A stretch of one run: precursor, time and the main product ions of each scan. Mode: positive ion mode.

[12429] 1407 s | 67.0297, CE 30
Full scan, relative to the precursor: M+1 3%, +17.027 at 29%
strong: 67.0299 | weak: 65.0393

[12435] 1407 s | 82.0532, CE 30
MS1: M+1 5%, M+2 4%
strong: 82.0531 55.0379 67.0298 54.0346

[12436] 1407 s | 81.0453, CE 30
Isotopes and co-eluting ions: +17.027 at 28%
strong: 54.0346 81.0454

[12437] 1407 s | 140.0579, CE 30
strong: 58.0295 140.0582 81.0216 | weak: 99.0558 69.9930 122.0478 99.0320 57.0455

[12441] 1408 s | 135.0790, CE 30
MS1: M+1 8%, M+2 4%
strong: 93.0452 94.0530 135.0794 | weak: 108.0433 84.0323

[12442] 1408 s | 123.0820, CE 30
strong: 83.0609 50.1392 72.7060 69.4890 61.2070 116.6954 121.4582 71.0258 57.4763 57.8391 53.4322 63.6789

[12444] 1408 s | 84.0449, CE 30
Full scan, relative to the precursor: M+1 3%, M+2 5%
strong: 84.0450 56.0502

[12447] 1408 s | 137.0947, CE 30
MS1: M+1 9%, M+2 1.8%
strong: 55.0424 137.0949 | weak: 54.0345 95.0610

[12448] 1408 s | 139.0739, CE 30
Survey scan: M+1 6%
strong: 98.0479 57.0216 58.0295 | weak: 69.0705 64.9777

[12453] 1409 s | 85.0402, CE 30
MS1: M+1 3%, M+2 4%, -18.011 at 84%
strong: 85.0403 | weak: 57.0536 67.0549 57.0343 56.0502 68.0250

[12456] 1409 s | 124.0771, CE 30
strong: 83.0611 85.8839 | weak: 82.0533 51.9322 112.8484 75.0911 104.1401 99.0051 86.0141

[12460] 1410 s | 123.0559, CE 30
strong: 82.0532

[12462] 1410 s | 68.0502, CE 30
strong: 68.0502 68.0331 | weak: 68.0268 68.0250 67.0298

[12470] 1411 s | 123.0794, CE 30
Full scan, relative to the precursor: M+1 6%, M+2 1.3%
strong: 82.0531

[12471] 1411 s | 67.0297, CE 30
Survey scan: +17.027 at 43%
strong: 67.0298 | weak: 65.0393

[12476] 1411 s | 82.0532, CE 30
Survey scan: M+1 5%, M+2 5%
strong: 82.0531 55.0379 54.0346 67.0298 | weak: 53.9980

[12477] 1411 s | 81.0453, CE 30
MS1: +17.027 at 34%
strong: 54.0346 81.0454

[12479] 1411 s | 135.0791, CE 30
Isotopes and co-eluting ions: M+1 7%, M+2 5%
strong: 93.0453 94.0531 135.0793 | weak: 108.0434 84.0324 68.0376

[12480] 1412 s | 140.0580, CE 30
strong: 58.0295 140.0581 81.0216 99.0558 | weak: 99.0319 69.9930 122.0477 98.0719

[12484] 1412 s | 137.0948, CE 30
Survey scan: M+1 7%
strong: 55.0424 137.0951 | weak: 54.0346 95.0609 96.0562 68.0501

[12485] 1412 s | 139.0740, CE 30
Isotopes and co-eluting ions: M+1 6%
strong: 98.0480 57.0217 | weak: 83.0498 58.0296 139.0743 71.9425 98.1053 120.8353 53.8948 64.0609

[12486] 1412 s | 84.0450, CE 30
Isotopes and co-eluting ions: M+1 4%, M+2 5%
strong: 84.0451 56.0503

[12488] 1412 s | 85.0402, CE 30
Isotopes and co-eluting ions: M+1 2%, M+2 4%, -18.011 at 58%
strong: 85.0403 | weak: 57.0342 57.0536 67.0549 68.0250

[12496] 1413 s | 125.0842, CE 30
strong: 125.0841 83.0610 84.0642 | weak: 79.0548 67.9416 76.9792

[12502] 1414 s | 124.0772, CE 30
strong: 83.0610 83.0565 106.9751 103.0335

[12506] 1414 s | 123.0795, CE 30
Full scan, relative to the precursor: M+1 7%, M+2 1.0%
strong: 82.0532

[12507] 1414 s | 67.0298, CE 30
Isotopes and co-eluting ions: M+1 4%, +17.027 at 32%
strong: 67.0298 | weak: 65.0393

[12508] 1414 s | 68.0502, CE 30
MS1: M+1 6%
strong: 68.0502 | weak: 66.0427

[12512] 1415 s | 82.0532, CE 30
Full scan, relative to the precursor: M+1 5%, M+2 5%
strong: 82.0531 55.0379 67.0298 54.0346 | weak: 61.9833

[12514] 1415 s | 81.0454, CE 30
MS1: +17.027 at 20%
strong: 54.0346 81.0453

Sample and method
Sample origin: Mus musculus
Acquired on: Thermo Q Exactive HF-X Orbitrap
Method: HILIC positive mode
Extract: acetonitrile/methanol/water 4/4/2
Treatment: fed (control)
Material: Liver
Genotype: wild type
Title: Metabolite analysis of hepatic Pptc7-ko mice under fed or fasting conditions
